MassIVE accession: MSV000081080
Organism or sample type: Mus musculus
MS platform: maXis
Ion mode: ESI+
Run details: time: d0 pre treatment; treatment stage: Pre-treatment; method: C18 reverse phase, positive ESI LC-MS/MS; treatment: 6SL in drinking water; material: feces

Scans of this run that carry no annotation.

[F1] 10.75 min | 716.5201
[pk 147.1102 1, pk 175.1372 2, pk 197.1258 1, pk 343.2304 1, pk 361.2322 1, pk 409.2874 2, pk 424.2922 2, pk 433.2950 1, pk 438.3032 1, pk 447.3145 1, pk 453.3081 1, pk 453.8216 1, pk 467.3303 1, pk 482.8402 1, pk 511.3590 3, pk 525.8741 1, pk 540.3820 1, pk 569.4022 1, pk 583.9210 2, pk 621.4526 1, pk 667.4793 3, pk 667.8176 8, pk 668.1552 5, pk 668.4901 2, pk 668.8170 1, pk 679.4922 1, pk 709.5070 1, pk 716.5198 100]

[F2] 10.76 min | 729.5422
[pk 186.1312 25, pk 351.2400 28, pk 380.2628 30, pk 388.2585 23, pk 389.2733 28, pk 405.2618 29, pk 409.2856 22, pk 417.2821 25, pk 417.7830 31, pk 438.3066 36, pk 446.3002 31, pk 447.3158 37, pk 475.3290 49, pk 504.3510 25, pk 505.3547 29, pk 525.3733 22, pk 533.3740 39, pk 562.3945 35, pk 591.4124 28, pk 621.4499 23, pk 679.4924 22, pk 682.1583 100, pk 682.4948 85, pk 682.8302 50, pk 683.1625 36, pk 709.5095 23, pk 726.1883 29, pk 726.5173 25]

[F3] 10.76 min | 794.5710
[pk 391.2416 3, pk 410.7804 4, pk 438.3119 4, pk 497.3418 3, pk 503.3630 3, pk 667.8221 4, pk 668.1574 3, pk 682.1404 6, pk 682.1727 4, pk 682.4985 5, pk 683.1551 5, pk 716.2938 3, pk 717.1803 3, pk 730.8567 9, pk 731.1776 3, pk 731.2222 3, pk 731.5214 4, pk 737.5312 3, pk 738.5262 4, pk 745.5405 9, pk 745.8687 13, pk 746.2098 14, pk 746.5444 7, pk 746.8773 6, pk 747.2023 4, pk 765.5242 3, pk 769.5083 3, pk 794.5710 100]

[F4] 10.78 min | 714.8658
[pk 117.0965 8, pk 186.1332 7, pk 233.1800 9, pk 351.2456 9, pk 351.7394 8, pk 361.2348 10, pk 380.2595 9, pk 380.7667 10, pk 389.2650 13, pk 395.2685 9, pk 424.2969 9, pk 424.7951 10, pk 438.3081 9, pk 447.3108 9, pk 453.3124 12, pk 467.3324 10, pk 477.3221 7, pk 482.3362 14, pk 505.3573 8, pk 511.3526 14, pk 511.8616 7, pk 525.3729 8, pk 667.4860 61, pk 667.8190 100, pk 668.1514 59, pk 668.4891 27, pk 668.8225 16, pk 682.2238 12]

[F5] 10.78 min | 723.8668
[pk 133.0913 18, pk 175.1405 21, pk 186.1339 18, pk 359.7397 19, pk 380.7715 20, pk 388.2613 23, pk 395.2689 18, pk 438.3046 19, pk 446.3033 23, pk 446.8035 21, pk 447.3133 31, pk 475.3251 22, pk 505.3544 37, pk 511.3467 19, pk 525.8768 23, pk 562.3876 21, pk 667.4842 100, pk 667.8234 78, pk 668.1558 39, pk 668.4870 47, pk 668.8230 18, pk 682.1583 21, pk 682.4882 28, pk 682.8264 38, pk 695.4884 18, pk 701.5155 27, pk 701.8376 20, pk 721.5042 20]

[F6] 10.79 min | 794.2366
[pk 117.0950 6, pk 173.1081 3, pk 209.1353 3, pk 361.2272 3, pk 389.2732 3, pk 433.2990 3, pk 438.2928 3, pk 447.3128 3, pk 512.8500 4, pk 592.4251 3, pk 667.4827 5, pk 667.8237 6, pk 668.1672 4, pk 668.4785 4, pk 682.1624 6, pk 716.5233 5, pk 731.2057 3, pk 737.2005 3, pk 745.5303 6, pk 745.6272 3, pk 745.8560 11, pk 746.2078 12, pk 746.5378 9, pk 746.6860 3, pk 747.2175 3, pk 750.5714 3, pk 791.2263 3, pk 794.2354 100]

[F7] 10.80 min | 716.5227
[pk 117.0949 1, pk 366.2431 1, pk 371.2611 1, pk 373.2536 1, pk 380.2668 1, pk 389.2682 1, pk 395.2698 1, pk 409.2861 2, pk 419.2790 1, pk 424.2929 1, pk 438.3102 1, pk 447.3134 1, pk 453.3176 1, pk 467.3307 1, pk 477.3329 1, pk 482.3343 1, pk 482.8378 1, pk 505.3622 1, pk 511.8674 1, pk 525.8881 1, pk 540.3789 1, pk 667.4871 2, pk 667.8206 4, pk 668.1562 3, pk 668.4888 1, pk 679.4907 1, pk 709.4984 1, pk 716.5235 100]

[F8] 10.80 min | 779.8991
[pk 175.1442 2, pk 206.1567 2, pk 374.2474 2, pk 402.2660 2, pk 405.2690 2, pk 439.3107 2, pk 453.3206 2, pk 477.3344 2, pk 489.3445 2, pk 526.3543 2, pk 584.9120 2, pk 597.4214 2, pk 667.4903 3, pk 667.8271 2, pk 667.8348 7, pk 668.1540 6, pk 668.4772 3, pk 682.1815 2, pk 682.5049 2, pk 716.5295 3, pk 725.8468 2, pk 730.8639 9, pk 731.1952 9, pk 731.5302 6, pk 731.8723 6, pk 732.2061 4, pk 736.4651 2, pk 779.8994 100]

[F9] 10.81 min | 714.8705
[pk 313.2147 17, pk 389.2709 17, pk 395.2714 24, pk 409.2888 16, pk 409.7893 18, pk 419.2808 19, pk 424.2946 21, pk 438.3085 25, pk 438.8135 17, pk 447.3134 38, pk 453.3123 19, pk 453.8134 31, pk 477.3243 28, pk 482.3387 28, pk 483.3420 17, pk 496.3542 22, pk 505.3629 17, pk 511.3628 20, pk 540.3915 19, pk 563.4031 18, pk 569.4035 16, pk 667.4858 100, pk 667.8235 98, pk 668.1544 76, pk 668.4926 49, pk 668.8195 22, pk 679.4918 18, pk 709.5056 17]

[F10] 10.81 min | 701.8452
[pk 103.0817 2, pk 108.0882 2, pk 117.0960 2, pk 158.9722 2, pk 313.2110 3, pk 373.2551 3, pk 380.7596 1, pk 389.2642 2, pk 402.2763 2, pk 447.3147 3, pk 467.3285 2, pk 489.3449 2, pk 495.8596 1, pk 505.3582 2, pk 518.3786 2, pk 576.9177 2, pk 607.4323 2, pk 621.4465 1, pk 622.4565 2, pk 665.4768 2, pk 670.9626 2, pk 679.5032 1, pk 682.1570 3, pk 682.2391 2, pk 682.4974 2, pk 682.7297 1, pk 682.8339 2, pk 701.8462 100]

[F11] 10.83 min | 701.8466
[pk 108.0900 1, pk 117.0976 3, pk 175.1408 1, pk 226.9580 1, pk 331.2235 1, pk 364.2505 1, pk 373.2527 1, pk 375.2492 2, pk 389.2696 2, pk 402.2781 1, pk 409.7913 1, pk 438.3101 1, pk 447.3107 1, pk 458.3192 1, pk 491.3477 1, pk 496.3523 2, pk 505.3605 1, pk 518.3632 1, pk 518.8561 1, pk 547.3870 2, pk 621.4498 2, pk 660.4679 1, pk 679.4985 2, pk 682.1625 2, pk 682.2324 1, pk 682.4944 2, pk 682.8231 1, pk 701.8461 100]

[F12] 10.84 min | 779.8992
[pk 186.1350 2, pk 323.2212 2, pk 373.2382 2, pk 374.2535 2, pk 409.2824 2, pk 431.3079 2, pk 467.3319 2, pk 475.3367 2, pk 490.3324 2, pk 496.3432 2, pk 505.3459 2, pk 519.8597 2, pk 612.4424 2, pk 667.4850 3, pk 667.8151 5, pk 668.1517 2, pk 668.4518 2, pk 701.9768 2, pk 716.1820 2, pk 716.8506 2, pk 725.5038 2, pk 730.8693 3, pk 731.1937 6, pk 731.5339 6, pk 731.8514 2, pk 732.1901 2, pk 760.5536 2, pk 779.8999 100]

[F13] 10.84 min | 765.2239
[pk 157.1125 2, pk 165.1187 2, pk 367.2479 2, pk 395.2696 2, pk 417.7718 2, pk 438.3041 2, pk 439.3122 2, pk 446.2529 2, pk 453.3199 2, pk 453.8256 2, pk 483.3366 2, pk 491.3416 2, pk 495.3554 2, pk 497.3517 2, pk 511.8612 2, pk 562.3969 2, pk 584.4391 2, pk 591.9236 2, pk 682.4862 2, pk 716.1838 10, pk 716.5229 15, pk 716.8562 13, pk 717.1902 9, pk 717.5255 5, pk 717.8660 2, pk 731.0035 2, pk 745.5394 2, pk 765.2222 100]

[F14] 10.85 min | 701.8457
[pk 115.0809 1, pk 117.0975 1, pk 233.1855 1, pk 313.7132 1, pk 373.2593 1, pk 373.7580 1, pk 380.2631 1, pk 389.2672 2, pk 402.2783 2, pk 409.2871 1, pk 431.3058 2, pk 431.8011 1, pk 433.2995 1, pk 438.3105 1, pk 447.3124 1, pk 467.3326 1, pk 467.8350 1, pk 489.3381 1, pk 489.8406 1, pk 496.3503 1, pk 505.3586 2, pk 518.3708 1, pk 518.8696 1, pk 621.4545 1, pk 665.4798 1, pk 679.5052 1, pk 682.4843 1, pk 701.8462 100]

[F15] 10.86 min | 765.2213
[pk 87.0497 2, pk 172.1202 2, pk 294.9492 2, pk 366.2425 2, pk 372.7540 2, pk 380.2639 3, pk 395.7701 2, pk 409.2850 4, pk 410.7727 2, pk 417.2822 2, pk 429.3070 2, pk 431.3052 2, pk 463.3036 2, pk 496.3412 2, pk 507.3391 2, pk 667.4829 2, pk 687.1697 2, pk 701.8542 2, pk 716.1813 8, pk 716.5224 9, pk 716.8569 11, pk 717.1829 4, pk 717.5171 5, pk 717.8629 2, pk 729.9979 2, pk 737.5234 2, pk 745.5384 2, pk 765.2233 100]

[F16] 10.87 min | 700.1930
[pk 87.0486 49, pk 117.0966 95, pk 179.1234 47, pk 373.2558 71, pk 375.2566 59, pk 380.2658 75, pk 389.2683 76, pk 409.2896 78, pk 431.2989 51, pk 431.8041 52, pk 438.3135 100, pk 438.8080 62, pk 447.3128 55, pk 460.3248 56, pk 460.8144 51, pk 467.3306 59, pk 491.3399 56, pk 505.3577 52, pk 518.3698 64, pk 518.8730 50, pk 547.3820 56, pk 547.8926 47, pk 607.4330 59, pk 634.4589 55, pk 696.7390 75, pk 696.9971 74, pk 697.2527 69, pk 697.4979 68]

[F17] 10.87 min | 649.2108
[pk 108.0881 7, pk 144.0828 7, pk 238.1586 7, pk 316.7096 7, pk 321.1903 8, pk 324.2044 7, pk 332.0150 7, pk 345.2162 9, pk 375.2453 9, pk 389.2596 7, pk 392.9130 7, pk 423.3183 7, pk 439.8062 7, pk 443.1687 8, pk 461.8109 7, pk 467.7942 7, pk 483.3491 7, pk 489.3351 7, pk 511.8928 9, pk 577.4131 7, pk 592.4121 10, pk 592.9299 9, pk 621.4236 7, pk 634.3755 7, pk 647.4615 9, pk 649.2126 100]

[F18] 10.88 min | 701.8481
[pk 117.0969 1, pk 175.1393 1, pk 331.2262 1, pk 344.2325 1, pk 373.7558 1, pk 375.2549 1, pk 389.2690 1, pk 402.2814 1, pk 409.2886 1, pk 431.3040 1, pk 433.3018 1, pk 438.3120 2, pk 447.3153 2, pk 460.3233 1, pk 489.3460 1, pk 491.3422 1, pk 505.3635 1, pk 525.3818 1, pk 549.3915 1, pk 563.3997 1, pk 576.9225 1, pk 621.4506 1, pk 701.8477 100]

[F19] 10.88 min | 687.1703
[pk 117.0961 2, pk 186.1352 1, pk 255.1679 1, pk 331.2222 2, pk 371.2623 2, pk 379.2490 1, pk 380.2635 1, pk 389.2661 2, pk 409.2855 2, pk 437.3076 1, pk 438.3082 3, pk 447.3160 2, pk 496.3534 2, pk 496.8548 1, pk 505.3540 2, pk 563.4067 2, pk 667.4869 4, pk 667.8149 5, pk 668.1568 1, pk 668.4827 2, pk 671.4786 1, pk 679.4946 2, pk 685.4857 3, pk 687.1707 100]

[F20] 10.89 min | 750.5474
[pk 331.2294 2, pk 337.2269 3, pk 366.7494 2, pk 388.2528 2, pk 389.2680 3, pk 424.2982 2, pk 446.3072 2, pk 453.3125 2, pk 460.3209 2, pk 467.8408 2, pk 504.3581 2, pk 649.4745 2, pk 651.4791 2, pk 701.5093 8, pk 701.8460 13, pk 702.1795 11, pk 702.5162 6, pk 702.8507 3, pk 703.1732 3, pk 707.7469 2, pk 720.2296 2, pk 723.5227 2, pk 730.8572 4, pk 731.2023 2, pk 731.5291 2, pk 748.2957 2, pk 748.5019 2, pk 750.5464 100]

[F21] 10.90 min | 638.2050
[pk 89.0679 7, pk 158.9706 10, pk 163.0072 8, pk 193.0174 13, pk 231.0006 6, pk 255.0713 6, pk 309.1983 7, pk 313.2104 8, pk 335.2256 6, pk 343.2370 9, pk 377.9235 8, pk 379.7576 6, pk 393.2371 7, pk 393.2962 6, pk 402.2968 8, pk 410.2831 6, pk 432.8040 7, pk 468.3199 7, pk 474.8128 6, pk 475.3295 6, pk 476.3172 7, pk 555.8787 6, pk 562.8949 9, pk 570.3973 9, pk 584.3938 11, pk 590.7548 7, pk 634.0063 13, pk 638.2024 100]

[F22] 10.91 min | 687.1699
[pk 117.0983 1, pk 186.1328 1, pk 331.2231 1, pk 342.2423 1, pk 351.2400 1, pk 351.7419 1, pk 371.2600 1, pk 380.2673 3, pk 380.7645 1, pk 389.2683 1, pk 409.2820 2, pk 409.7869 1, pk 438.3071 2, pk 438.8095 1, pk 447.3164 1, pk 467.3327 2, pk 467.8239 1, pk 496.3565 1, pk 505.3588 1, pk 554.4003 1, pk 563.4045 2, pk 621.4528 2, pk 667.4880 2, pk 667.8199 2, pk 679.4943 2, pk 685.4878 3, pk 687.1707 100]

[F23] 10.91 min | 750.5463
[pk 186.1299 1, pk 197.1211 1, pk 223.1500 1, pk 395.2669 1, pk 402.2812 1, pk 409.2839 1, pk 417.2788 2, pk 446.3104 2, pk 447.3125 1, pk 467.3346 1, pk 489.3455 1, pk 503.3476 1, pk 533.3834 1, pk 533.8808 1, pk 549.3804 1, pk 591.4186 1, pk 620.4326 1, pk 679.4993 1, pk 686.8311 1, pk 687.1693 1, pk 701.5106 7, pk 701.6032 1, pk 701.8456 11, pk 702.1777 9, pk 702.5148 3, pk 702.8484 2, pk 737.5405 2, pk 750.5474 100]

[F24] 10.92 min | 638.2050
[pk 135.0076 12, pk 147.1223 9, pk 161.1249 9, pk 223.1579 10, pk 339.9227 9, pk 348.7393 9, pk 351.2274 10, pk 353.2198 9, pk 358.2442 9, pk 361.2306 15, pk 373.1577 9, pk 424.2808 10, pk 432.2911 9, pk 440.2845 10, pk 446.3169 10, pk 452.8075 9, pk 456.7843 9, pk 480.0078 9, pk 482.8244 9, pk 496.3661 9, pk 503.8339 9, pk 511.3495 15, pk 519.3602 14, pk 527.9264 10, pk 533.3751 9, pk 590.6483 9, pk 622.4410 12, pk 638.2036 100]

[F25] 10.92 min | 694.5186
[pk 117.0960 100, pk 157.1307 39, pk 161.1279 50, pk 351.2405 35, pk 373.2567 46, pk 374.2526 37, pk 380.2621 59, pk 389.2692 71, pk 402.2819 93, pk 403.2817 37, pk 409.2860 53, pk 431.3021 91, pk 433.2976 47, pk 438.3065 34, pk 438.8096 54, pk 439.3077 46, pk 447.3138 46, pk 460.3225 50, pk 460.8242 37, pk 467.3363 43, pk 489.3437 40, pk 496.8542 46, pk 505.3600 45, pk 518.3723 39, pk 547.3862 52, pk 554.3951 39, pk 691.4976 44, pk 692.8294 40]

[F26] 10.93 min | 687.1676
[pk 115.0781 1, pk 233.1877 1, pk 313.2113 1, pk 351.2415 1, pk 371.2560 1, pk 380.2581 1, pk 389.2678 2, pk 409.2844 1, pk 409.7879 1, pk 429.3103 1, pk 438.3058 2, pk 438.8080 1, pk 447.3125 2, pk 467.3250 1, pk 496.3488 1, pk 505.3564 1, pk 554.3957 1, pk 563.4059 1, pk 583.9181 1, pk 621.4467 1, pk 667.4812 1, pk 679.4913 2, pk 685.4803 3, pk 687.1678 100]

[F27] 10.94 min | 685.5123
[pk 117.0958 47, pk 175.1385 46, pk 313.2119 36, pk 322.2159 33, pk 342.2310 34, pk 351.2401 54, pk 380.2608 71, pk 389.2672 67, pk 390.2699 34, pk 409.2835 64, pk 409.7886 43, pk 438.3067 88, pk 438.8100 41, pk 447.3136 100, pk 466.3141 41, pk 467.3303 75, pk 467.8330 38, pk 496.3524 44, pk 496.8527 47, pk 505.3571 65, pk 525.3743 37, pk 563.4020 38, pk 603.4411 34, pk 621.4469 58, pk 622.4490 37, pk 679.4870 48, pk 682.1644 38, pk 682.4904 36]

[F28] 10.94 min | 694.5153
[pk 117.0951 85, pk 233.1818 36, pk 313.2127 40, pk 351.2388 51, pk 375.2504 43, pk 380.2620 82, pk 389.2662 82, pk 402.2790 50, pk 402.7873 38, pk 433.2992 41, pk 438.3083 64, pk 438.8019 43, pk 439.3157 68, pk 447.3077 79, pk 460.3188 100, pk 460.8217 51, pk 489.3399 49, pk 489.8506 46, pk 491.3372 56, pk 496.3574 51, pk 496.8594 41, pk 518.3640 77, pk 525.3679 44, pk 554.3956 39, pk 604.4399 37, pk 692.1635 40, pk 692.4860 55, pk 692.8231 40]

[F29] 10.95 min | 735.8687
[pk 117.0950 4, pk 186.1311 2, pk 357.2309 3, pk 380.2535 3, pk 395.2671 2, pk 419.2822 3, pk 424.2913 4, pk 429.3250 3, pk 438.3082 5, pk 447.3103 4, pk 453.3151 3, pk 467.8379 3, pk 477.3273 4, pk 482.3268 3, pk 525.3811 2, pk 554.3909 3, pk 568.4067 2, pk 668.1541 3, pk 686.8289 17, pk 687.1636 19, pk 687.5003 15, pk 687.8331 5, pk 688.1742 2, pk 716.1839 3, pk 716.5154 8, pk 732.2026 2, pk 733.5042 3, pk 735.8663 100]

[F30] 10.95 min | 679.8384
[pk 117.0969 54, pk 175.1409 47, pk 186.1315 56, pk 313.2114 44, pk 331.2248 34, pk 342.2325 45, pk 351.2419 41, pk 371.2570 44, pk 380.2601 38, pk 380.7633 66, pk 389.2683 71, pk 409.2850 65, pk 409.7888 41, pk 410.2838 41, pk 438.3066 100, pk 438.8078 51, pk 447.3137 77, pk 467.3316 65, pk 467.8266 58, pk 496.3505 91, pk 496.8552 53, pk 497.3515 45, pk 505.3589 68, pk 525.3727 35, pk 563.4028 35, pk 583.4159 45, pk 584.4255 35, pk 612.4354 35]

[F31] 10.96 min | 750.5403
[pk 175.1415 1, pk 347.2220 1, pk 359.2429 1, pk 380.2593 2, pk 388.2575 1, pk 389.2657 2, pk 405.2613 2, pk 417.2800 2, pk 417.7852 2, pk 445.2937 1, pk 446.3036 2, pk 446.8080 2, pk 453.8115 2, pk 496.3557 1, pk 533.8655 2, pk 540.3745 1, pk 553.8845 1, pk 637.4517 2, pk 679.4920 2, pk 687.1572 2, pk 687.5036 1, pk 701.5091 3, pk 701.8391 4, pk 702.1736 4, pk 702.5132 2, pk 702.8462 1, pk 737.5292 2, pk 750.5408 100]

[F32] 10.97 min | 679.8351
[pk 99.0868 22, pk 117.0966 54, pk 157.1087 21, pk 313.2123 25, pk 322.2157 30, pk 351.2407 27, pk 371.2523 25, pk 379.2532 21, pk 380.2604 72, pk 389.2664 49, pk 409.2828 50, pk 409.7858 20, pk 438.3055 100, pk 438.8047 19, pk 447.3127 53, pk 467.3270 53, pk 467.8343 45, pk 496.3473 64, pk 496.8503 39, pk 497.3558 21, pk 505.3544 30, pk 525.3734 21, pk 525.8747 47, pk 545.3818 23, pk 554.3936 24, pk 563.4023 25, pk 583.4139 27, pk 603.4273 20]

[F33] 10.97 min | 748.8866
[pk 117.0956 24, pk 380.2606 28, pk 380.7594 19, pk 388.2586 21, pk 389.2644 27, pk 402.2754 21, pk 409.2892 17, pk 409.7837 18, pk 417.2805 21, pk 431.8098 16, pk 438.3077 20, pk 446.3038 35, pk 447.3116 16, pk 463.3090 17, pk 467.3257 33, pk 475.8266 18, pk 496.3506 16, pk 521.3525 17, pk 554.3970 21, pk 562.3943 20, pk 563.4037 17, pk 679.4822 24, pk 701.5043 84, pk 701.8376 100, pk 702.1764 56, pk 702.5070 37, pk 702.8422 16, pk 745.1923 25]

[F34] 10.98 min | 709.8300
[pk 99.0872 4, pk 367.1494 4, pk 586.4084 4, pk 663.4647 5, pk 667.4869 8, pk 668.1559 6, pk 674.4628 4, pk 686.8289 100, pk 686.9361 4, pk 687.1645 86, pk 687.3638 7, pk 687.4998 79, pk 687.8307 20, pk 688.0690 5, pk 688.1588 11, pk 688.4973 5, pk 691.7321 4, pk 696.4879 6, pk 706.1713 8, pk 706.4085 6, pk 706.5166 7, pk 706.8586 12, pk 707.1633 7, pk 707.4971 11, pk 707.7410 11, pk 707.8203 4, pk 707.9882 13, pk 708.2297 6]

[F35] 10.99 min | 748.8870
[pk 89.0638 16, pk 117.0984 31, pk 233.1864 17, pk 380.2607 17, pk 389.2681 28, pk 438.3073 25, pk 447.3101 24, pk 467.3289 40, pk 475.8285 24, pk 504.3499 21, pk 505.3573 27, pk 533.3698 16, pk 562.3917 20, pk 563.3961 23, pk 591.4169 20, pk 621.4405 17, pk 637.4438 19, pk 679.4873 20, pk 686.8361 16, pk 687.1677 23, pk 701.5043 59, pk 701.8387 100, pk 702.1733 70, pk 702.5119 29, pk 737.5298 22, pk 745.5319 21, pk 745.8537 19, pk 746.6431 19]

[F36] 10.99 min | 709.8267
[pk 437.8010 5, pk 438.8020 3, pk 447.3146 3, pk 668.1545 5, pk 674.7261 3, pk 674.9753 4, pk 686.1719 3, pk 686.8311 60, pk 686.9216 5, pk 687.0326 4, pk 687.1631 100, pk 687.4995 61, pk 687.8323 28, pk 688.1594 8, pk 688.4901 3, pk 692.5306 3, pk 696.4932 6, pk 699.6027 3, pk 699.7078 3, pk 706.1642 6, pk 706.5000 6, pk 706.8340 3, pk 706.8496 7, pk 707.1713 4, pk 707.2268 3, pk 707.4940 6, pk 707.7383 8, pk 708.0011 3]

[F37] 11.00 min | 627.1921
[pk 117.0605 20, pk 131.0762 21, pk 144.0854 22, pk 157.1087 26, pk 158.9706 19, pk 255.0675 27, pk 279.0222 22, pk 309.0346 22, pk 344.2180 22, pk 352.2272 25, pk 364.2450 20, pk 389.2550 20, pk 418.7669 20, pk 431.2834 22, pk 438.3139 35, pk 439.7927 20, pk 453.3112 20, pk 476.3094 41, pk 490.3332 22, pk 496.3561 29, pk 523.3300 19, pk 551.5910 20, pk 554.8829 22, pk 571.3610 21, pk 612.4440 28, pk 621.9174 32, pk 624.4035 57, pk 627.1921 100]

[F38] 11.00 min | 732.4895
[pk 99.0837 8, pk 147.1066 7, pk 157.1160 7, pk 197.1215 8, pk 205.1504 7, pk 337.2271 10, pk 389.2662 11, pk 395.2669 16, pk 419.2834 10, pk 424.2884 10, pk 424.7903 8, pk 438.3065 8, pk 447.3129 14, pk 467.3293 8, pk 482.3390 9, pk 482.8380 7, pk 525.3651 8, pk 540.3802 10, pk 569.4032 9, pk 593.4142 8, pk 651.4547 11, pk 686.8293 100, pk 687.1647 96, pk 687.4984 60, pk 687.8314 52, pk 688.1630 14, pk 709.5013 12, pk 730.8568 10]

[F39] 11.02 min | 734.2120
[pk 99.0834 8, pk 361.2327 9, pk 366.2445 14, pk 371.2560 9, pk 395.2641 10, pk 409.2803 9, pk 419.2776 10, pk 424.2886 14, pk 438.3027 8, pk 447.3177 7, pk 453.3156 12, pk 467.8239 10, pk 477.3186 14, pk 482.3323 8, pk 482.8345 9, pk 489.3407 8, pk 496.3471 9, pk 511.3555 9, pk 525.3760 12, pk 598.4216 7, pk 679.4940 7, pk 686.8292 100, pk 687.1628 99, pk 687.4992 47, pk 687.8311 28, pk 688.1737 8, pk 709.4986 10, pk 730.8581 7]

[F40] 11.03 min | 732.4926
[pk 157.1161 7, pk 175.1407 7, pk 186.1297 7, pk 361.2342 9, pk 366.2466 8, pk 395.2683 8, pk 409.2844 8, pk 438.3040 6, pk 438.8050 7, pk 447.3098 7, pk 453.3169 9, pk 467.3331 15, pk 477.3201 7, pk 482.3335 7, pk 482.8361 12, pk 505.3516 7, pk 511.3535 15, pk 540.3833 10, pk 593.4037 7, pk 598.9367 9, pk 621.4460 7, pk 686.8291 71, pk 687.1653 100, pk 687.4965 74, pk 687.8347 29, pk 688.1643 9, pk 709.5060 8, pk 729.5143 10]

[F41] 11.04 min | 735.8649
[pk 351.2382 1, pk 361.2361 1, pk 389.2678 1, pk 409.2823 2, pk 419.2794 1, pk 424.2946 1, pk 433.2907 1, pk 438.3044 1, pk 453.3105 1, pk 467.3229 1, pk 482.3327 2, pk 482.8404 1, pk 505.3501 1, pk 511.3602 1, pk 540.3746 1, pk 679.4918 1, pk 686.8294 5, pk 687.1672 5, pk 687.4989 6, pk 687.8262 1, pk 688.1685 2, pk 709.5016 1, pk 733.0161 1, pk 733.2725 2, pk 733.5164 1, pk 733.7612 1, pk 734.0234 1, pk 735.8664 100]

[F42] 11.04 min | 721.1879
[pk 99.0876 2, pk 117.0944 3, pk 233.1870 3, pk 300.1972 3, pk 322.2182 2, pk 351.2387 3, pk 351.7346 2, pk 398.7438 2, pk 431.2904 4, pk 467.3315 4, pk 467.8269 3, pk 489.3383 3, pk 505.3491 3, pk 525.3777 3, pk 577.4067 2, pk 667.8428 3, pk 679.4956 3, pk 685.7188 5, pk 687.1453 3, pk 701.5038 8, pk 701.8356 7, pk 702.1773 3, pk 702.4996 3, pk 707.9930 3, pk 718.7471 3, pk 718.9943 3, pk 719.2576 2, pk 721.1879 100]

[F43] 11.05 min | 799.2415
[pk 255.0671 4, pk 424.2909 5, pk 435.2650 4, pk 438.7965 4, pk 461.3087 6, pk 468.8185 4, pk 519.8474 4, pk 555.8898 4, pk 577.8882 4, pk 606.4191 4, pk 648.1186 4, pk 680.4995 4, pk 686.8264 12, pk 687.1669 13, pk 687.4916 9, pk 706.5056 5, pk 708.2469 5, pk 735.5242 7, pk 735.8694 5, pk 736.1996 4, pk 750.1943 10, pk 750.5405 19, pk 750.8782 6, pk 751.0327 5, pk 751.2012 9, pk 751.5497 5, pk 751.8724 5, pk 799.2398 100]

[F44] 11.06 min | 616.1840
[pk 163.0494 30, pk 309.0484 25, pk 315.2024 27, pk 338.7256 33, pk 343.2393 40, pk 345.2253 28, pk 347.0043 25, pk 349.1927 28, pk 368.9109 27, pk 380.2654 35, pk 382.9605 26, pk 391.9450 32, pk 431.1964 27, pk 438.8673 26, pk 445.9927 26, pk 467.3305 29, pk 468.3367 27, pk 474.3186 29, pk 504.3824 29, pk 512.3566 26, pk 525.4484 33, pk 541.8690 28, pk 593.9228 25, pk 600.3986 26, pk 609.6406 33, pk 613.0125 36, pk 613.4539 26, pk 616.1830 100]

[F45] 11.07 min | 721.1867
[pk 115.0788 1, pk 175.1391 2, pk 373.7567 1, pk 389.2663 1, pk 402.2748 2, pk 403.2774 1, pk 409.7848 1, pk 431.2996 2, pk 431.8232 1, pk 433.2913 3, pk 438.2994 2, pk 447.3139 1, pk 467.3301 2, pk 489.3395 2, pk 489.8622 1, pk 496.3477 2, pk 547.3839 1, pk 607.4302 3, pk 621.4362 2, pk 685.9835 2, pk 701.5022 1, pk 701.8374 2, pk 702.5067 2, pk 715.4096 2, pk 718.7782 2, pk 721.1870 100]

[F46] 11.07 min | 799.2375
[pk 166.1326 3, pk 226.9608 3, pk 234.1843 3, pk 372.8078 3, pk 402.7785 3, pk 447.3078 3, pk 464.3175 3, pk 491.3485 4, pk 525.3608 3, pk 554.4085 4, pk 563.4040 3, pk 686.8326 5, pk 687.1555 4, pk 687.4913 6, pk 687.8195 4, pk 706.1651 3, pk 721.1812 3, pk 735.5226 6, pk 736.1988 4, pk 750.2084 12, pk 750.5441 6, pk 750.8731 6, pk 751.2164 4, pk 751.5455 3, pk 754.5525 4, pk 791.9251 3, pk 797.2955 4, pk 799.2393 100]

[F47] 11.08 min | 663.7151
[pk 97.0694 9, pk 117.0962 9, pk 158.9711 9, pk 294.9505 10, pk 299.1814 7, pk 305.1771 9, pk 313.2155 7, pk 366.2348 6, pk 410.2691 6, pk 431.2925 10, pk 438.3057 7, pk 467.8239 6, pk 476.7975 7, pk 483.3211 7, pk 510.3370 11, pk 528.6879 7, pk 535.0424 7, pk 625.4330 8, pk 643.1266 7, pk 645.4276 7, pk 652.6956 6, pk 663.7141 100]

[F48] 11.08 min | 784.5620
[pk 101.1041 4, pk 117.0925 4, pk 175.0010 4, pk 226.9527 5, pk 381.2654 5, pk 395.7554 4, pk 438.2937 5, pk 439.2871 5, pk 477.3229 4, pk 504.3434 5, pk 505.3563 4, pk 540.3704 6, pk 568.8840 4, pk 687.1661 5, pk 687.4885 6, pk 720.1729 4, pk 720.8553 4, pk 730.1678 6, pk 735.5223 12, pk 735.8605 23, pk 736.1976 27, pk 736.5386 9, pk 736.8665 5, pk 736.9269 5, pk 737.1981 6, pk 766.1960 4, pk 777.7234 5, pk 784.5616 100]

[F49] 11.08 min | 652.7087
[pk 97.0713 7, pk 117.0946 7, pk 133.0910 7, pk 156.0833 6, pk 166.1300 7, pk 234.1600 8, pk 267.8483 8, pk 295.0829 7, pk 300.6790 7, pk 382.2637 7, pk 402.3637 7, pk 403.2574 6, pk 407.2675 7, pk 460.3165 6, pk 512.3347 8, pk 537.3625 7, pk 541.3734 9, pk 541.8065 8, pk 548.3832 7, pk 548.8801 9, pk 569.5314 7, pk 591.4098 8, pk 606.4349 7, pk 616.5455 8, pk 638.9388 8, pk 643.4366 7, pk 649.9587 7, pk 652.7039 100]

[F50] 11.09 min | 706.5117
[pk 117.0980 3, pk 157.1299 2, pk 164.0691 2, pk 233.1866 3, pk 351.7349 3, pk 389.2652 2, pk 400.2801 3, pk 409.2764 4, pk 409.7888 2, pk 438.3020 2, pk 438.8148 3, pk 447.3127 4, pk 467.3354 4, pk 467.8328 4, pk 496.3485 3, pk 505.3562 2, pk 563.3912 4, pk 621.4459 3, pk 674.7166 3, pk 679.4902 3, pk 686.8309 29, pk 687.1590 25, pk 687.4948 19, pk 687.8251 4, pk 688.1719 4, pk 702.8546 3, pk 703.1790 3, pk 706.5121 100]

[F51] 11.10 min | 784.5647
[pk 90.0654 2, pk 101.1004 2, pk 252.1762 2, pk 343.2339 2, pk 402.2692 3, pk 429.3081 2, pk 433.3059 3, pk 453.3157 3, pk 496.3589 2, pk 497.3463 2, pk 511.8506 2, pk 533.3561 3, pk 569.3812 2, pk 622.4702 3, pk 686.8411 5, pk 706.1819 3, pk 720.8500 2, pk 735.5342 11, pk 735.8657 12, pk 736.1931 17, pk 736.5327 6, pk 736.8685 5, pk 737.2112 2, pk 737.5327 3, pk 767.5455 3, pk 779.4505 2, pk 780.9255 2, pk 784.5665 100]
